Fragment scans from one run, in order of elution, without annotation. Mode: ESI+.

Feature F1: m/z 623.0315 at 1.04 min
mz,intensity
125.9927,40
289.9431,62
291.9377,50
331.9540,117
333.9511,45
351.9582,71
353.9554,45
393.9710,228
413.9773,158
415.9729,150
455.9872,170
457.9868,52
475.9927,191
477.9884,326
540.0062,954
541.0112,112
558.0167,309
623.0320,999

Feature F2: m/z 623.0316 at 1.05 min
mz,intensity
287.9482,54
289.9428,70
290.9285,45
331.9541,104
351.9604,80
393.9695,213
395.9663,41
413.9773,135
415.9730,134
455.9885,182
457.9814,51
475.9924,222
477.9897,397
478.9857,52
540.0059,940
541.0092,118
558.0171,313
623.0319,999

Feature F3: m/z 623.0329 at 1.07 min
mz,intensity
287.9507,39
289.9453,80
291.9360,56
331.9529,103
351.9611,59
393.9707,238
413.9757,161
415.9720,126
455.9872,179
457.9817,56
475.9920,211
477.9906,386
478.9886,50
540.0058,999
541.0089,116
558.0170,314
559.0181,39
623.0314,872

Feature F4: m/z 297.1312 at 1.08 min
mz,intensity
109.0672,31
120.0809,46
122.0640,36
143.0864,28
147.1177,32
151.0735,32
164.0697,30
166.0863,30
167.0286,30
182.0053,30
186.0848,28
187.1142,33
210.0746,40
223.1059,28
242.1555,31
279.1245,70
295.1166,61
297.1319,999

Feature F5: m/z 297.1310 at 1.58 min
mz,intensity
135.0789,110
147.0825,113
167.0718,106
171.0793,96
177.0910,111
181.0896,110
182.0084,150
201.0904,126
203.0696,107
218.0795,93
233.0533,116
235.0238,102
251.0534,100
261.1198,140
279.1197,210
281.1342,90
295.1163,217
297.1305,999

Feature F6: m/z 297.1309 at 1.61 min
mz,intensity
97.0670,236
123.0817,89
125.0581,106
135.0826,94
149.0598,111
156.0936,90
157.0991,89
173.0889,96
175.0729,113
175.1119,181
179.1069,194
205.1320,95
207.1027,87
235.0949,96
243.1006,89
245.1240,109
295.1141,234
297.1320,999

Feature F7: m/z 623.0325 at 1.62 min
mz,intensity
287.9478,47
289.9439,74
331.9524,114
333.9503,58
351.9607,101
353.9546,49
393.9714,224
413.9761,158
415.9724,135
455.9883,219
457.9838,65
475.9939,227
477.9896,375
478.9903,56
540.0060,999
541.0101,99
558.0164,326
623.0323,900

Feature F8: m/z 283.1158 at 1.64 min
mz,intensity
109.0646,148
121.0642,71
133.1006,77
151.0378,126
157.0683,66
157.1070,75
177.0949,72
181.0842,79
185.0950,110
186.0581,98
239.0557,70
249.1258,75
265.1058,115
266.1126,84
281.0870,81
281.1367,92
281.1914,75
283.1182,999

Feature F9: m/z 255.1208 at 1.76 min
mz,intensity
107.0899,200
119.0847,110
121.0653,152
129.0715,107
133.1040,108
135.0816,202
139.0730,107
145.1021,145
147.0798,229
149.0863,102
151.0765,110
163.0750,105
177.1125,130
191.1094,119
193.0841,122
209.1130,131
227.1113,109
255.1210,999

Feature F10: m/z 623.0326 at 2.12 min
mz,intensity
289.9425,62
290.9262,59
291.9382,49
329.9597,46
331.9546,121
351.9598,107
393.9709,242
395.9639,55
413.9761,162
415.9723,143
455.9884,213
457.9857,59
475.9929,248
477.9893,368
540.0057,999
541.0085,122
558.0156,341
623.0312,982

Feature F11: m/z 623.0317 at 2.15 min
mz,intensity
289.9418,59
290.9275,45
331.9540,102
351.9604,82
353.9568,48
393.9706,200
395.9664,48
413.9756,155
415.9728,120
455.9872,188
457.9871,58
475.9927,227
477.9892,397
478.9891,48
540.0064,975
541.0079,123
558.0161,323
623.0317,999

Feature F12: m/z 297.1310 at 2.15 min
mz,intensity
99.0458,60
123.0801,57
135.0818,94
136.0768,118
147.0802,115
151.0357,79
163.0033,56
175.1128,79
191.1036,56
217.1227,88
246.0408,65
260.1320,56
279.1232,202
280.1197,67
281.1371,114
295.1150,222
295.1490,81
297.1310,999

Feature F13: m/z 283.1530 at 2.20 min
mz,intensity
105.0728,336
125.0581,292
133.0661,305
133.1005,374
135.0799,264
139.0744,244
145.1025,238
147.0811,501
165.0950,318
181.0861,253
187.1089,230
193.1223,247
219.1061,299
231.0993,260
265.1079,231
265.1446,240
267.1222,275
283.1504,999

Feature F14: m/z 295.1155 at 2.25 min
mz,intensity
95.0497,208
119.0852,135
121.0996,181
131.0861,194
147.0821,152
149.0946,161
181.0834,136
187.1119,131
210.1189,138
217.1295,142
222.1223,130
223.1291,157
253.1075,131
276.1617,148
279.1209,189
293.0984,231
293.1313,157
295.1142,999

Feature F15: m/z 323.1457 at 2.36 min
mz,intensity
135.0861,117
138.0510,119
146.0985,100
149.0980,114
157.1004,163
173.0919,101
178.1233,92
183.0774,98
191.0690,94
191.1079,87
204.1367,154
217.1212,95
259.0769,96
287.1270,132
306.2070,125
307.1436,106
321.1281,134
323.1460,999

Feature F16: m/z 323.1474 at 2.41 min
mz,intensity
121.0966,214
126.0908,192
133.1068,182
146.0966,184
147.0782,232
147.1039,177
150.0587,192
151.0350,271
162.0945,213
181.0863,257
188.1117,204
190.1228,179
260.1629,201
263.1040,318
288.1255,225
304.1501,235
304.1915,235
323.1521,999

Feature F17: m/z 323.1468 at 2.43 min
mz,intensity
120.0812,221
137.0962,165
138.0616,145
148.0820,170
149.0945,154
165.0798,138
175.1136,155
190.0877,144
192.0825,147
209.1160,174
215.1057,144
244.2099,153
260.1641,179
278.1828,155
279.1216,192
288.1988,210
304.1870,247
323.1495,999

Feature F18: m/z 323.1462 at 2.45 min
mz,intensity
107.0833,191
136.0789,201
145.1039,151
147.0842,193
159.1000,146
175.0713,147
177.0536,185
181.0856,258
183.1114,177
190.0855,147
203.0663,150
260.1626,150
304.1197,169
306.1684,259
307.1186,208
307.1552,215
321.1284,193
323.1491,999

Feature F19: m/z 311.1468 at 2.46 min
mz,intensity
105.0731,208
122.0578,174
135.0819,316
147.0835,255
161.0926,210
173.0964,213
175.0739,196
189.0922,157
200.1046,165
203.1074,175
219.1001,201
221.1316,214
246.1114,285
277.1128,252
293.1009,366
309.1331,349
309.1783,218
311.1468,999

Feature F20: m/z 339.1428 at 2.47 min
mz,intensity
120.0782,153
131.0842,173
133.0991,150
149.0597,172
151.0753,211
165.0920,207
173.0985,179
174.1345,178
183.1199,180
195.0981,146
279.0798,151
295.1471,171
320.1830,310
321.1331,268
323.1494,169
337.1269,256
337.1637,181
339.1433,999

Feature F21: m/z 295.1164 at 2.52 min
mz,intensity
123.0778,149
133.1025,148
135.0810,209
145.1020,201
147.0823,158
163.0746,146
175.1080,152
177.0537,142
177.0879,158
179.1057,157
189.0889,180
205.1206,172
232.1346,174
235.0994,132
279.1220,215
293.1022,176
293.1421,153
295.1142,999

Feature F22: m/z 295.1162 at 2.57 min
mz,intensity
105.0715,179
119.0508,87
120.0810,175
125.0605,81
139.0746,110
147.0797,96
148.1132,83
161.0961,101
189.0895,79
232.0931,73
232.1712,94
248.1665,102
276.1566,175
276.1947,91
277.0987,73
279.1192,183
293.0988,177
295.1152,999

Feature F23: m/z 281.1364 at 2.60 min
mz,intensity
108.0442,59
109.0652,60
124.0875,92
131.0874,50
133.1006,75
145.1036,98
147.0804,51
149.0955,74
156.0105,74
177.0923,66
181.0854,50
204.0439,95
205.1190,56
262.1435,80
262.1794,115
265.1432,53
279.1186,82
281.1353,999

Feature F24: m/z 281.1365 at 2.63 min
mz,intensity
119.0860,125
120.0819,133
135.0804,110
147.1142,148
149.0974,124
161.0948,184
175.1118,145
187.1124,111
191.1081,116
204.0450,121
205.1223,155
216.1733,161
239.1244,116
244.1690,164
262.1803,199
263.1270,114
265.1442,134
281.1359,999

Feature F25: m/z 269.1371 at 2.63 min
mz,intensity
95.0501,307
107.0831,267
109.0654,265
119.0862,404
123.0820,387
131.0874,270
135.0811,495
147.0787,269
149.0964,443
157.1024,336
165.0910,336
167.1074,350
175.0744,418
175.1102,249
189.0901,257
207.1387,278
267.1188,269
269.1363,999

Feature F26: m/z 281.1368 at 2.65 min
mz,intensity
105.0700,133
107.0867,87
109.0639,164
119.0871,119
120.0822,93
135.0820,94
139.0765,101
143.0841,114
145.1002,130
147.0821,113
159.0800,87
159.1192,106
189.0906,149
205.1206,100
221.0545,105
247.1312,124
262.1446,80
281.1351,999

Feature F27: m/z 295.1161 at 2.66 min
mz,intensity
123.0418,127
127.0743,123
143.0835,177
145.0999,135
147.0811,118
151.0730,145
157.1028,179
161.0982,124
168.0649,163
190.1225,170
193.0907,134
215.1054,144
230.1522,126
258.1866,217
276.1617,188
276.1976,121
279.1219,177
295.1132,999

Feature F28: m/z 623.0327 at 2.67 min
mz,intensity
287.9469,48
289.9422,62
323.1465,48
331.9532,129
351.9607,78
353.9574,49
373.9594,47
393.9706,252
413.9760,157
415.9716,153
455.9867,205
457.9826,78
475.9931,258
477.9888,388
540.0056,999
541.0086,105
558.0168,329
623.0319,967

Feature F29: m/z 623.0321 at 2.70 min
mz,intensity
287.9481,39
289.9446,66
325.1624,47
331.9536,93
351.9620,64
353.9557,45
393.9698,199
413.9759,128
415.9716,136
455.9874,177
457.9795,52
475.9938,196
477.9891,377
478.9884,44
540.0057,922
541.0089,94
558.0159,298
623.0322,999

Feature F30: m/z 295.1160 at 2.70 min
mz,intensity
105.0702,168
107.0860,149
109.0647,168
145.0982,174
147.0818,214
163.0751,141
173.0967,168
177.0927,171
191.1035,155
209.1190,142
214.1269,118
239.0956,164
248.1629,128
258.1849,128
276.1598,200
276.1938,327
279.1223,116
295.1140,999

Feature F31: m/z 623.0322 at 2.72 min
mz,intensity
289.9440,64
323.1447,54
331.9539,119
333.9496,45
351.9595,80
353.9546,56
393.9702,216
413.9768,170
415.9729,111
455.9877,208
457.9818,53
475.9929,206
477.9881,383
540.0055,999
541.0070,128
558.0159,297
559.0182,52
623.0316,787

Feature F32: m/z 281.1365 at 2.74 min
mz,intensity
107.0850,75
109.0648,86
120.0826,82
131.0870,59
133.1006,76
137.0935,61
143.0835,103
147.0825,67
159.0792,64
159.1170,100
161.0955,77
165.0924,73
187.1122,79
189.0909,78
201.1269,62
205.1211,62
265.1428,99
281.1363,999

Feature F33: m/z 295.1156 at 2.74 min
mz,intensity
99.0473,172
111.0819,128
119.0857,142
137.0564,118
145.1024,118
161.0949,138
181.0897,145
186.0918,145
189.0911,126
205.1219,207
233.1169,162
248.1649,209
260.1311,148
276.1585,256
277.1048,124
279.1217,171
293.1004,132
295.1145,999

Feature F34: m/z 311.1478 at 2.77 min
mz,intensity
95.0501,299
109.0627,217
109.1005,193
119.0855,220
121.0668,207
123.0821,216
133.0648,226
135.0796,222
143.0861,234
149.0976,321
173.0962,345
191.1054,207
205.1244,325
246.1130,236
247.1272,261
309.1306,380
309.1655,248
311.1463,999

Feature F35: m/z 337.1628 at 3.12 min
mz,intensity
99.0448,116
107.0855,129
117.0700,122
120.0825,147
121.1013,149
123.0794,177
135.0806,272
145.1004,126
149.0961,114
153.0907,190
161.0954,145
163.0769,143
175.1111,192
207.1105,117
285.1525,124
321.1628,146
335.1445,298
337.1608,999

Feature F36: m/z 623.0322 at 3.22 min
mz,intensity
289.9434,61
325.1975,126
329.9574,45
331.9526,96
351.9603,64
353.9567,52
393.9720,179
413.9767,130
415.9733,137
455.9863,151
457.9849,55
475.9930,198
477.9897,342
478.9906,55
540.0054,922
541.0065,111
558.0176,276
623.0319,999

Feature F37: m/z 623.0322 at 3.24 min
mz,intensity
289.9443,56
325.1982,52
331.9548,103
351.9603,60
353.9552,41
393.9706,179
395.9671,38
413.9787,116
415.9724,142
455.9868,194
457.9823,60
475.9950,167
477.9883,319
540.0062,868
541.0090,109
558.0165,267
559.0222,55
623.0303,999

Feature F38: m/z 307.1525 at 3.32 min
mz,intensity
95.0864,136
105.0708,153
107.0870,204
125.0584,202
131.0828,127
133.1027,142
139.0744,129
143.0847,127
145.1031,203
147.0795,140
163.1108,138
173.1322,156
175.1149,129
177.1271,135
185.0960,147
189.0902,166
199.1090,151
307.1508,999

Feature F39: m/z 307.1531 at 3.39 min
mz,intensity
107.0868,380
119.0867,231
121.0668,350
121.0995,234
133.1003,238
135.0799,383
135.1172,466
145.0991,486
149.0961,268
159.0823,265
159.1158,397
161.0936,266
171.1212,239
199.1113,218
207.1382,255
291.1567,264
305.1356,243
307.1510,999

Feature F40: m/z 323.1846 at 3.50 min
mz,intensity
107.0840,421
109.1009,419
119.0862,429
123.0809,414
133.0992,684
135.0786,676
143.0875,414
147.1153,594
149.0962,994
151.0746,403
159.1168,659
161.0977,728
165.0903,504
173.0924,533
189.0928,391
205.0883,377
261.1457,407
323.1819,999

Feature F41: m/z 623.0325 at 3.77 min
mz,intensity
269.9374,50
289.9427,79
329.9582,50
331.9546,128
333.9501,55
351.9583,67
353.9546,58
393.9698,260
413.9774,148
415.9729,130
455.9850,209
457.9844,71
475.9939,215
477.9884,399
540.0060,999
541.0083,132
558.0178,338
623.0310,987

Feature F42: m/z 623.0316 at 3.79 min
mz,intensity
269.9393,43
289.9431,75
291.9403,43
329.9573,47
331.9538,97
351.9583,72
393.9710,224
413.9763,119
415.9717,142
455.9880,194
457.9821,55
475.9949,171
477.9885,412
478.9872,46
540.0054,939
541.0083,116
558.0161,295
623.0320,999

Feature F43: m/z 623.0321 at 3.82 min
mz,intensity
289.9423,55
290.9267,42
331.9548,105
351.9606,69
373.9641,45
393.9703,196
395.9668,45
413.9756,136
415.9725,134
455.9882,193
457.9845,60
475.9937,195
477.9895,337
478.9922,39
540.0047,985
541.0081,117
558.0167,316
623.0309,999

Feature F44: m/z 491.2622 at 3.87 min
mz,intensity
107.0872,160
109.1033,127
135.1161,134
147.1178,152
149.0966,188
159.1168,196
161.1323,129
163.1103,131
171.1171,132
173.1331,149
175.1111,150
175.1495,139
177.0914,140
197.1311,153
473.2541,132
489.2410,240
489.2805,173
491.2583,999

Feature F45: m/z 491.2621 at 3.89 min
mz,intensity
107.0861,150
109.1025,130
119.0864,139
135.0804,202
147.1180,176
159.1175,187
161.1326,130
173.1326,198
175.1127,185
187.1478,192
191.1100,139
213.1259,127
229.1624,151
489.2051,127
489.2438,196
489.2857,167
489.3600,200
491.2602,999

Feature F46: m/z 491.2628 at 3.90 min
mz,intensity
107.0845,153
109.1035,121
121.1024,145
131.0865,127
133.1034,136
135.0790,118
145.1014,185
159.1162,164
161.0970,135
161.1336,116
171.1179,122
173.1342,214
175.1101,140
187.1490,137
205.1212,150
473.2555,152
489.2507,181
491.2589,999

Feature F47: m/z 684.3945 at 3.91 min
mz,intensity
113.0610,523
135.0818,248
145.1015,223
163.1126,383
175.1108,531
177.1258,224
183.0995,287
191.1047,387
193.1229,267
201.1277,379
203.1390,256
207.1398,222
209.1159,235
329.2143,435
330.2075,229
347.2223,553
681.3402,366
684.3940,999

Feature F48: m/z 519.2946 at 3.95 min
mz,intensity
111.0814,287
145.1001,232
149.0968,245
165.0899,238
173.1317,294
175.1106,234
187.1114,394
191.1051,243
197.1284,253
199.1480,262
201.1265,319
203.1431,233
245.1151,264
483.2755,335
501.2842,586
517.2796,381
517.3191,256
519.2877,999

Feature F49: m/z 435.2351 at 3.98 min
mz,intensity
119.0873,104
121.0659,110
133.1037,122
135.0815,118
147.1161,143
149.0969,104
171.1164,165
173.0950,102
173.1324,140
185.0957,104
187.1134,119
197.1321,126
217.1262,126
219.1347,99
417.2261,110
433.2198,282
433.2585,130
435.2353,999

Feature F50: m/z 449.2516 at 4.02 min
mz,intensity
119.0850,119
123.0806,156
145.1037,123
149.0960,184
159.1176,143
161.1328,111
175.1124,134
187.1111,105
189.1289,135
213.1289,106
215.1435,175
217.1244,151
233.1521,107
405.2245,121
433.2201,106
447.2030,196
447.2313,203
449.2477,999

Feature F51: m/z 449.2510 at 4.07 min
mz,intensity
121.1013,81
133.1029,90
145.1012,110
159.1179,92
161.0963,107
165.0896,104
169.1017,90
175.1131,85
177.0929,92
177.1259,79
183.1032,103
187.1115,124
201.1291,146
309.1681,129
405.2250,108
447.2019,162
447.2307,178
449.2497,999

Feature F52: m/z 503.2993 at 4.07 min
mz,intensity
133.1000,537
145.1017,837
149.0952,742
157.1024,574
159.1149,755
171.1149,612
173.1322,999
175.1115,681
175.1476,630
185.1338,650
187.1116,597
187.1488,583
203.1446,558
205.1204,535
211.1436,576
215.1421,579
485.3240,588
503.2934,619

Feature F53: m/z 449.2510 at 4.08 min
mz,intensity
119.0860,169
137.0951,119
145.1013,120
147.1164,111
161.0973,129
161.1312,124
171.1155,116
173.0955,116
177.1278,108
191.1066,111
197.1337,106
207.1400,110
213.1242,121
309.1689,126
405.2220,133
447.2005,162
447.2309,201
449.2486,999

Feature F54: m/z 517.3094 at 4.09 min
mz,intensity
147.1168,441
149.0955,502
151.1126,661
159.1185,628
161.0946,413
163.1140,491
173.0963,509
173.1317,686
179.1070,450
185.1325,421
187.1477,550
191.1418,586
197.1307,482
207.1373,459
219.1376,671
229.1222,424
499.2968,476
515.2995,999

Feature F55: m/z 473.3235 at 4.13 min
mz,intensity
109.1014,789
133.1019,796
135.1154,648
145.1009,814
147.1168,725
157.1032,625
159.1181,820
171.1173,879
173.0950,605
173.1305,592
175.1463,600
187.1462,730
195.1127,673
197.1326,999
199.1455,609
265.1600,679
283.1668,832
473.3227,770

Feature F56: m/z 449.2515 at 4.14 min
mz,intensity
119.0859,111
145.1002,116
149.0961,130
157.1002,109
159.1172,140
165.0897,92
167.1057,128
171.1167,100
173.1306,90
189.1268,133
213.1277,84
215.1431,88
217.1240,81
309.1686,92
405.2283,116
447.1996,124
447.2365,125
449.2481,999

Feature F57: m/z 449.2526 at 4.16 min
mz,intensity
105.0695,96
133.1010,78
145.0991,72
147.1154,75
149.0966,84
159.1179,147
161.0955,92
165.0924,98
183.1017,84
191.1068,79
191.1406,74
201.1257,99
209.1264,72
387.2138,87
405.2248,84
447.2012,159
447.2328,188
449.2488,999

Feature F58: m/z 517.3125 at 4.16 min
mz,intensity
109.1011,530
119.0859,529
121.1024,850
149.0957,534
159.1151,508
161.1314,603
165.0910,519
171.1171,552
173.0943,486
173.1334,703
187.1119,667
201.1271,571
219.1386,533
225.1253,488
231.1400,547
499.3031,494
515.3062,477
517.3083,999

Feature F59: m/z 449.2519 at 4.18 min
mz,intensity
119.0852,309
121.1010,242
133.1010,265
135.1163,253
145.1012,261
159.1171,319
165.0908,213
171.1169,219
173.0958,268
175.1117,238
177.0901,253
187.1458,230
191.1072,237
201.1284,292
205.1229,213
247.1337,229
447.2328,351
449.2455,999

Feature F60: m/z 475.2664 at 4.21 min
mz,intensity
107.0877,502
121.1009,350
133.1019,513
147.1163,357
149.0969,414
159.1163,540
161.1319,453
163.1092,391
173.1320,525
175.1134,377
185.1322,352
187.1472,459
193.1242,401
199.1496,419
213.1258,489
473.2434,374
473.3242,692
475.2625,999

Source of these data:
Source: Atta texana
Mass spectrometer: maXis
Extract: dichloromethane-methanol (2:1)
Material: fungus garden
Setting: fungus garden layer D
Method: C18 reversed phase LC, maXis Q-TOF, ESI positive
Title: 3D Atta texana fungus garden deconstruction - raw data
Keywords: Atta texana, Fungus-growing Atta texana
